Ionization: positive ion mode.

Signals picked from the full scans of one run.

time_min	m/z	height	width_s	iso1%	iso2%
4.29	694.066	1.6e1	3	-	-
4.30	651.082	5.9e1	3	-	-
4.30	594.136	4.1e1	3	-	-
4.30	738.063	2.3e1	3	-	-
4.30	623.121	1.4e1	4	-	-
4.30	600.587	1.1e1	4	-	-
4.30	325.538	1.1e1	3	-	-
4.30	633.110	4.3e1	3	-	-
4.30	758.215	1.2e1	5	-	-
4.32	143.108	1.6e1	2	-	-
4.33	339.082	6.8e1	4	-	-
4.33	577.152	4.6e1	4	-	-
4.33	787.222	2.9e1	4	-	-
4.33	112.013	1.3e1	4	-	-
4.35	128.952	4.5e1	9	-	-
4.35	593.147	3.6e1	5	-	-
4.35	111.017	3.1e1	15	-	-
4.35	186.954	3.1e1	4	-	-
4.36	113.965	4.9e1	6	-	-
4.36	579.161	2.3e1	4	-	-
4.36	186.957	3.2e1	4	-	-
4.37	239.125	5.4e1	3	-	-
4.37	114.971	1.2e1	7	-	-
4.38	593.134	3.6e1	4	-	-
4.38	537.221	1.3e1	4	-	-
4.38	111.978	1.2e1	6	-	-
4.39	406.051	4.6e1	3	-	-
4.39	105.031	4.2e1	2	-	-
4.39	762.027	4.0e1	4	-	-
4.39	337.055	3.7e1	4	-	-
4.39	449.104	1.9e1	5	-	-
4.39	666.049	1.3e1	4	-	-
4.40	755.171	6.5e1	3	-	-
4.40	339.066	2.0e1	3	-	-
4.40	519.194	1.2e1	6	-	-
4.41	147.041	2.3e1	4	-	-
4.41	1598.315	1.9e1	3	-	-
4.41	842.109	2.6e1	3	-	-
4.42	464.128	5.6e1	4	-	-
4.42	1575.402	4.1e1	3	-	-
4.42	1305.245	2.2e1	4	-	-
4.42	1436.275	1.7e1	4	-	-
4.42	655.167	1.1e1	2	-	-
4.43	1303.242	6.1e1	3	-	-
4.43	840.112	5.4e1	3	-	-
4.43	628.451	5.3e1	3	-	-
4.43	1465.270	5.1e1	3	-	-
4.43	820.194	4.3e1	4	-	-
4.43	802.183	3.6e1	3	-	-
4.43	630.670	1.8e1	3	-	-
4.43	421.062	1.7e1	4	-	-
4.44	841.117	6.6e1	3	-	-
4.44	219.099	3.9e1	3	-	-
4.44	680.077	3.5e1	4	-	-
4.44	340.051	2.2e1	5	-	-
4.44	559.052	2.1e1	4	-	-
4.44	433.117	1.1e1	4	-	-
4.45	580.168	2.0e1	3	-	-
4.45	623.144	1.9e1	5	-	-
4.46	209.082	1.1e1	8	-	-
4.48	337.045	2.0e1	7	-	-
4.48	154.984	1.1e1	6	-	-
4.49	128.952	4.8e1	4	-	-
4.49	736.745	3.6e1	3	131	-
4.49	110.015	1.6e1	5	-	-
4.52	594.144	1.7e1	6	-	-
4.52	113.962	5.5e1	29	-	-
4.53	128.949	4.6e1	12	-	-
4.54	715.122	6.4e1	4	-	-
4.54	682.133	4.8e1	3	-	-
4.54	705.128	1.6e1	4	-	-
4.55	201.120	2.1e1	3	-	-
4.57	564.343	1.2e1	3	-	-
4.57	110.016	1.2e1	5	-	-
4.58	113.961	5.3e1	6	-	-
4.58	593.152	5.2e1	9	-	-
4.58	609.180	5.1e1	4	-	-
4.58	145.929	1.5e1	9	-	-
4.59	112.015	1.4e1	6	-	-
4.59	235.174	1.2e1	3	-	-
4.61	158.001	1.5e1	6	-	-
4.61	112.009	1.2e1	4	-	-
4.62	581.143	4.8e1	3	42	-
4.62	186.955	3.6e1	12	-	-
4.62	107.069	1.2e1	3	-	-
4.63	462.250	1.9e1	4	-	-
4.63	163.130	4.1e1	4	-	-
4.64	369.114	3.4e1	3	-	-
4.65	358.136	6.8e1	3	-	-
4.65	594.152	5.4e1	4	-	-
4.65	596.168	3.4e1	6	-	-
4.66	671.178	1.7e1	3	-	-
4.68	609.173	6.1e1	3	-	-
4.68	565.155	2.2e1	4	-	-
4.68	303.045	4.3e1	3	-	-
4.68	289.985	3.3e1	3	-	-
4.68	545.189	2.4e1	4	-	-
4.69	577.155	4.6e1	5	-	-
4.69	141.959	3.9e1	13	-	-
4.70	540.232	4.3e1	3	-	-
4.70	157.996	1.6e1	4	-	-
4.72	578.157	2.2e1	5	-	-
4.73	186.956	3.3e1	12	-	-
4.73	100.507	1.2e1	8	-	-
4.75	115.964	1.4e1	7	-	-
4.76	744.360	1.9e1	3	-	-
4.76	110.016	1.1e1	5	-	-
4.77	321.051	4.4e1	3	-	-
4.77	744.859	3.8e1	4	-	-
4.78	337.055	3.0e1	4	-	-
4.79	159.964	1.4e1	5	-	-
4.80	577.146	5.6e1	10	-	-
4.82	207.067	5.8e1	4	-	-
4.82	112.014	1.6e1	11	-	-
4.83	207.060	5.6e1	4	-	-
4.84	375.003	5.3e1	3	-	-
4.85	417.168	3.8e1	4	-	-
4.85	428.069	2.6e1	3	-	-
4.85	114.973	1.3e1	2	-	-
4.85	854.127	6.3e1	3	-	-
4.85	1105.180	1.2e1	3	-	-
4.86	1571.409	5.8e1	3	-	-
4.86	813.151	3.1e1	4	-	-
4.86	679.075	2.9e1	5	-	-
4.87	177.050	5.8e1	3	-	-
4.87	763.175	5.6e1	4	50	-
4.87	1624.331	3.6e1	3	119	-
4.87	649.085	3.2e1	4	-	-
4.87	626.179	1.2e1	4	-	-
4.88	1595.308	6.1e1	4	65	-
4.88	795.105	5.9e1	4	-	-
4.88	809.150	3.9e1	4	-	-
4.88	782.650	3.0e1	4	-	-
4.89	827.128	3.7e1	3	-	-
4.89	798.158	3.2e1	4	71	-
4.89	565.135	2.4e1	5	-	-
4.89	414.056	2.1e1	4	-	-
4.90	145.928	1.1e1	4	-	-
4.91	657.183	5.1e1	4	-	-
4.91	663.807	1.6e1	3	-	-
4.92	130.965	4.9e1	45	-	-
4.94	851.262	3.1e1	5	-	-
4.94	321.056	2.7e1	4	-	-
4.94	596.161	2.3e1	6	-	-
4.94	139.984	1.1e1	4	-	-
4.95	273.163	2.3e1	5	-	-
4.95	111.984	1.4e1	5	-	-
4.96	141.958	3.8e1	34	-	-
4.97	773.201	2.4e1	3	-	-
4.97	112.953	1.1e1	5	-	-
4.99	182.188	4.4e1	3	-	-
4.99	673.191	1.5e1	5	-	-
5.01	757.204	2.3e1	4	-	-
5.01	115.967	1.3e1	7	-	-
5.02	186.958	3.7e1	8	-	-
5.03	515.174	4.9e1	3	27	-
5.03	209.148	3.0e1	3	-	-
5.04	642.179	5.1e1	3	-	-
5.04	661.174	2.9e1	4	-	-
5.04	534.217	2.3e1	6	-	-
5.04	739.101	1.7e1	3	-	-
5.05	493.133	2.8e1	4	-	-
5.06	538.242	1.2e1	2	-	-
5.07	655.178	7.1e1	3	-	-
5.07	596.276	5.0e1	4	-	-
5.07	169.977	1.3e1	11	-	-
5.07	341.132	2.6e1	4	-	-
5.08	158.002	2.0e1	16	-	-
5.09	509.122	6.9e1	3	-	-
5.10	603.203	1.6e1	4	-	-
5.10	100.508	1.4e1	4	-	-
5.10	139.989	1.2e1	4	-	-
5.11	347.075	5.4e1	4	-	-
5.12	352.075	1.3e1	6	-	-
5.12	425.201	2.1e1	3	-	-
5.12	145.930	1.5e1	6	-	-
5.13	596.146	2.3e1	3	-	-
5.13	112.012	1.8e1	10	-	-
5.13	112.958	1.5e1	7	-	-
5.13	533.161	1.4e1	3	-	-
5.14	351.067	7.1e1	3	-	-
5.14	875.258	1.1e1	4	-	-
5.16	113.963	6.0e1	27	-	-
5.16	838.716	1.3e1	5	-	-
5.17	802.228	7.0e1	5	-	-
5.17	655.177	2.4e1	4	-	-
5.17	112.953	1.4e1	5	-	-
5.18	800.191	3.1e1	4	-	-
5.18	594.262	3.9e1	6	-	-
5.18	145.926	1.4e1	5	-	-
5.18	656.197	1.1e1	3	-	-
5.20	128.953	5.2e1	8	-	-
5.20	186.955	4.2e1	10	-	-
5.21	110.017	1.7e1	19	-	-
5.22	503.181	3.7e1	3	-	-
5.22	477.278	2.3e1	3	-	-
5.22	112.012	1.8e1	3	-	-
5.23	393.188	4.3e1	4	-	-
5.23	105.031	2.7e1	3	-	-
5.24	123.044	2.0e1	3	-	-
5.24	111.980	1.6e1	14	-	-
5.27	401.150	2.9e1	8	-	-
5.29	787.198	1.5e1	5	-	-
5.29	565.129	1.1e1	6	-	-
5.29	525.122	4.2e1	5	-	-
5.29	771.221	4.0e1	3	-	-
5.29	636.036	2.1e1	4	-	-
5.29	591.102	1.4e1	4	-	-
5.29	634.065	1.3e1	3	-	-
5.30	1530.269	6.8e1	4	-	-
5.30	757.189	4.2e1	6	-	-
5.30	1008.221	3.3e1	2	-	-
5.30	1533.283	2.3e1	3	-	-
5.30	515.102	2.2e1	5	-	-
5.30	1037.178	1.2e1	3	-	-
5.30	1390.231	1.1e1	2	-	-
5.31	1007.238	4.2e1	4	-	-
5.31	633.073	2.9e1	4	-	-
5.32	955.241	5.1e1	3	-	-
5.32	1009.195	2.7e1	4	-	-
5.32	415.153	2.6e1	2	-	-
5.32	708.078	1.8e1	5	-	-
5.32	541.116	1.5e1	3	-	-
5.33	186.951	4.0e1	6	-	-
5.34	507.106	5.0e1	4	-	-
5.34	771.205	2.0e1	6	-	-
5.34	424.110	1.9e1	3	-	-
5.35	845.221	4.5e1	4	-	-
5.35	133.100	3.2e1	3	-	-
5.35	110.016	2.0e1	11	-	-
5.35	157.998	2.0e1	4	-	-
5.36	195.133	4.9e1	4	-	-
5.37	993.299	2.4e1	3	-	-
5.38	223.126	1.2e1	4	-	-
5.40	867.249	1.7e1	3	-	-
5.40	114.974	1.5e1	6	-	-
5.40	115.964	1.5e1	10	-	-
5.41	835.260	3.8e1	4	61	-
5.42	449.097	2.7e1	2	-	-
5.43	158.002	1.4e1	4	-	-
5.43	112.960	1.2e1	3	-	-
5.44	130.963	5.3e1	23	-	-
5.44	741.203	1.9e1	7	-	-
5.45	145.927	1.6e1	4	-	-
5.45	117.933	1.3e1	4	-	-
5.46	110.020	1.9e1	3	-	-
5.47	130.967	6.0e1	18	-	-
5.47	660.197	3.2e1	4	-	-
5.48	112.014	2.6e1	9	-	-
5.49	141.955	3.9e1	11	-	-
5.49	114.970	1.6e1	3	-	-
5.50	186.959	4.2e1	5	-	-
5.50	392.250	2.8e1	5	-	-
5.50	169.970	1.2e1	6	-	-
5.51	771.217	2.1e1	6	-	-
5.51	171.992	1.2e1	7	-	-
5.51	829.166	1.7e1	5	-	-
5.51	139.985	1.3e1	4	-	-
5.51	853.214	1.1e1	3	-	-
5.52	331.074	6.6e1	4	-	-
5.52	963.267	2.4e1	4	-	-
5.52	655.142	1.5e1	3	-	-
5.52	588.062	1.3e1	4	-	-
5.53	711.184	4.8e1	4	-	-
5.53	671.183	3.9e1	4	59	-
5.54	671.190	4.7e1	3	50	-
5.54	771.200	3.9e1	3	-	-
5.55	491.112	2.0e1	3	-	-
5.56	715.170	2.8e1	4	-	-
5.56	835.245	3.1e1	4	-	-
5.56	836.289	1.9e1	3	-	-
5.56	716.189	1.8e1	4	-	-
5.57	802.220	3.5e1	3	-	-
5.57	111.975	1.3e1	4	-	-
5.59	111.017	5.1e1	39	-	-
5.59	102.016	1.2e1	6	-	-
5.60	159.965	1.3e1	4	-	-
5.61	112.958	1.5e1	10	-	-
5.62	141.961	4.0e1	4	-	-
5.63	100.506	1.8e1	23	-	-
5.64	741.206	1.8e1	5	-	-
5.65	563.278	2.4e1	3	-	-
5.66	429.118	1.7e1	4	-	-
5.67	599.301	4.6e1	3	-	-
5.67	115.964	2.1e1	5	-	-
5.67	766.268	1.4e1	4	-	-
5.69	437.150	1.3e1	3	-	-
5.69	169.977	1.3e1	3	-	-
5.70	141.957	4.2e1	2	-	-
5.71	186.953	4.1e1	11	-	-
5.72	494.130	1.6e1	3	-	-
5.73	771.194	5.5e1	5	-	-
5.74	579.134	4.1e1	4	-	-
5.75	769.376	1.2e1	3	-	-
5.76	145.930	1.6e1	5	-	-
5.78	213.147	6.1e1	4	-	-
5.78	112.015	2.3e1	14	-	-
5.78	139.984	1.2e1	4	-	-
5.78	186.948	3.4e1	5	-	-
5.78	110.015	2.0e1	9	-	-
5.78	114.971	1.3e1	10	-	-
5.79	331.078	5.0e1	5	-	-
5.79	111.978	2.0e1	5	-	-
5.79	331.207	1.2e1	5	-	-
5.80	666.213	3.5e1	4	-	-
5.81	158.004	1.4e1	5	-	-
5.82	271.192	2.8e1	5	-	-
5.83	493.127	1.5e1	3	-	-
5.83	468.225	1.7e1	3	-	-
5.83	112.961	1.1e1	3	-	-
5.84	186.955	4.7e1	8	-	-
5.85	141.956	4.5e1	11	-	-
5.85	219.098	1.7e1	4	-	-
5.85	227.022	1.7e1	3	-	-
5.86	113.962	6.7e1	53	-	-
5.86	165.021	1.5e1	3	-	-
5.88	115.964	1.9e1	7	-	-
5.88	100.509	1.3e1	12	-	-
5.89	139.038	4.5e1	5	-	-
5.90	237.953	5.0e1	3	-	-
5.90	233.982	2.7e1	4	-	-
5.90	401.126	1.4e1	3	-	-
5.91	121.028	2.9e1	4	-	-
5.91	776.200	1.5e1	4	-	-
5.94	689.195	2.9e1	4	-	-
5.94	358.138	2.6e1	4	-	-
5.94	145.929	1.5e1	3	-	-
5.97	182.966	1.5e1	5	-	-
6.00	128.950	6.3e1	43	-	-
6.00	687.185	1.5e1	3	-	-
6.00	741.192	1.2e1	5	-	-
6.01	111.984	2.9e1	6	-	-
6.06	775.201	3.6e1	6	-	-
6.06	112.957	2.0e1	4	-	-
6.07	171.991	1.8e1	5	-	-
6.08	659.187	5.9e1	6	-	-
6.08	186.954	4.7e1	4	-	-
6.08	169.974	2.2e1	5	-	-
6.09	111.980	1.8e1	3	-	-
6.09	761.186	1.5e1	5	-	-
6.11	671.191	3.7e1	4	-	-
6.11	112.014	2.9e1	7	-	-
6.11	671.181	2.8e1	4	-	-
6.11	145.932	1.4e1	2	-	-
6.12	169.978	2.0e1	5	-	-
6.12	393.071	1.2e1	4	-	-
6.13	690.202	5.6e1	4	-	-
6.13	331.085	2.4e1	7	-	-
6.14	629.123	3.7e1	4	-	-
6.14	112.953	1.3e1	4	-	-
6.19	115.961	1.7e1	6	-	-
6.19	241.877	1.5e1	7	-	-
6.20	141.955	3.8e1	6	-	-
6.20	112.960	2.3e1	6	-	-
6.21	169.974	2.0e1	4	-	-
6.23	236.935	1.1e1	3	-	-
6.24	112.014	2.7e1	6	-	-
6.24	342.309	1.8e1	5	-	-
6.24	159.958	1.4e1	6	-	-
6.27	141.960	4.3e1	7	-	-
6.27	115.966	1.7e1	3	-	-
6.28	100.506	1.9e1	23	-	-
6.30	689.203	7.1e1	3	-	-
6.31	399.194	5.4e1	6	-	-
6.31	179.140	4.5e1	5	-	-
6.31	141.955	3.5e1	4	-	-
6.32	161.129	2.9e1	3	-	-
6.32	111.518	1.2e1	4	-	-
6.33	714.276	3.1e1	5	-	-
6.34	301.253	2.8e1	5	-	-
6.35	475.105	1.2e1	4	-	-
6.36	186.959	5.0e1	5	-	-
6.37	669.173	4.2e1	5	-	-
6.37	457.109	2.1e1	4	-	-
6.37	1123.196	1.1e1	3	-	-
6.38	112.958	2.2e1	3	-	-
6.38	114.969	1.1e1	4	-	-
6.39	112.012	2.4e1	5	-	-
6.41	241.883	1.1e1	6	-	-
6.42	117.936	1.4e1	4	-	-
6.43	547.285	3.8e1	5	24	-
6.44	255.207	2.1e1	6	-	-
6.44	154.989	1.2e1	2	-	-
6.46	117.932	1.1e1	4	-	-
6.47	729.197	3.4e1	6	-	-
6.48	158.002	1.3e1	8	-	-
6.48	112.952	1.2e1	5	-	-
6.49	114.969	1.8e1	5	-	-
6.49	100.507	1.8e1	7	-	-
6.49	184.977	1.2e1	5	-	-
6.50	141.956	4.0e1	15	-	-
6.50	139.989	1.6e1	7	-	-
6.51	169.975	2.2e1	11	-	-
6.51	111.982	2.2e1	7	-	-
6.55	159.960	1.6e1	4	-	-
6.55	186.955	6.0e1	32	-	-
6.55	154.986	1.6e1	12	-	-
6.55	130.005	1.1e1	4	-	-
6.56	157.997	1.7e1	3	-	-
6.57	111.981	2.7e1	5	-	-
